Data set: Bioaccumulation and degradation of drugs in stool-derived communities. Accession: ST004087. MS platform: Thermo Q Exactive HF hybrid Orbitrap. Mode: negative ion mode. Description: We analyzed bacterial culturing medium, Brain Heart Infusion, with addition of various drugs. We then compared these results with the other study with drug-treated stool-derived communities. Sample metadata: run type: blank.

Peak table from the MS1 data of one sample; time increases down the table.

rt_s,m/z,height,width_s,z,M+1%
46,279.0703,9.9e4,8,-,-
46,320.9810,9.1e4,8,-,-
46,190.8809,6.3e4,9,-,-
46,164.9999,5.6e4,7,-,-
46,613.0274,5.5e4,6,-,-
47,261.0981,1.4e5,5,-,-
47,535.0845,1.1e5,6,-,-
47,301.9816,8.9e4,6,-,-
47,173.0224,8.4e4,8,-,-
47,142.9953,8.1e4,8,-,-
47,267.0440,7.7e4,4,-,-
47,187.0180,7.4e4,5,-,-
47,276.9921,6.5e4,19,-,-
47,278.1879,6.3e4,3,-,-
47,351.0450,6.1e4,3,-,-
47,109.0399,5.3e4,28,-,-
47,741.0827,5.1e4,3,-,-
47,318.9839,2.1e5,9,-,-
47,346.0031,1.7e5,8,-,-
47,205.0290,1.0e5,12,-,-
47,315.0275,8.4e4,19,-,-
47,567.1488,6.9e4,3,-,-
47,133.9910,5.5e4,3,-,-
47,391.0231,4.7e4,4,-,-
48,246.0779,2.3e5,6,-,-
48,183.7798,1.9e5,4,-,-
48,182.3877,1.9e5,5,-,-
48,100.0031,1.1e5,8,-,-
48,136.8622,1.1e5,9,-,-
48,91.7927,1.1e5,4,-,-
48,465.1012,1.0e5,5,-,-
48,138.0855,1.0e5,4,-,-
48,374.0103,9.0e4,6,-,-
48,82.9532,8.9e4,5,-,-
48,267.0099,8.4e4,10,-,-
48,175.0607,7.7e4,9,-,-
48,187.0018,7.7e4,5,-,-
48,136.0698,7.0e4,5,-,-
48,83.0493,6.5e4,7,-,-
48,751.1107,6.3e4,3,-,-
48,253.0304,6.2e4,14,-,-
48,233.9298,6.1e4,5,-,-
48,413.0253,6.0e4,18,-,-
48,61.9786,5.1e4,17,-,-
48,268.0600,2.3e5,8,-,-
48,184.0379,1.9e5,6,-,-
48,245.0665,1.8e5,4,-,-
48,421.0915,1.6e5,5,-,-
48,82.0700,1.0e5,5,-,-
48,312.0104,1.0e5,8,-,-
48,405.1277,1.0e5,5,-,-
48,327.0684,8.6e4,5,-,-
48,91.7943,8.5e4,5,-,-
48,178.0506,8.4e4,6,-,-
48,285.0000,6.8e4,3,-,-
48,289.0933,6.8e4,8,-,-
48,269.0420,6.2e4,4,-,-
48,328.0058,6.1e4,7,-,-
48,170.0500,5.3e4,6,-,-
48,459.0655,1.5e5,5,-,-
48,247.0014,1.1e5,5,-,-
48,339.0087,1.1e5,4,-,-
48,363.0284,1.0e5,8,-,-
48,146.9867,1.0e5,6,-,-
48,387.0267,9.1e4,9,-,-
48,303.0080,8.9e4,8,-,-
48,403.0218,8.6e4,3,-,-
48,353.0245,8.6e4,25,-,-
48,254.9896,8.3e4,6,-,-
48,369.0190,7.2e4,8,-,-
48,235.0035,6.4e4,8,-,-
48,328.0157,6.4e4,7,-,-
48,199.8044,6.3e4,4,-,-
48,102.0188,5.3e4,9,-,-
48,147.0656,4.7e4,54,-,-
49,174.0483,2.1e5,8,-,-
49,189.0572,2.0e5,5,-,-
49,217.0523,1.6e5,8,-,-
49,484.0872,1.5e5,5,-,-
49,325.0728,1.1e5,4,-,-
49,177.0400,7.4e4,3,-,-
49,385.0306,7.0e4,9,-,-
49,147.9414,7.0e4,20,-,-
49,221.0043,6.9e4,37,-,-
49,335.9742,1.6e5,8,-,-
49,351.1237,1.6e5,6,-,-
49,397.0000,1.5e5,8,-,-
49,241.0408,1.5e5,8,-,-
49,474.9429,9.6e4,8,-,-
49,289.1068,7.8e4,3,-,-
49,419.0335,7.5e4,9,-,-
49,153.0299,4.7e4,6,-,-
50,271.0962,1.7e5,3,-,-
50,134.0133,1.0e5,4,-,-
50,285.0078,9.7e4,7,-,-
50,429.0651,9.1e4,4,-,-
50,322.0809,8.5e4,2,-,-
50,227.9730,7.3e4,8,-,-
50,209.0783,7.2e4,2,-,-
50,164.9999,5.1e4,31,-,-
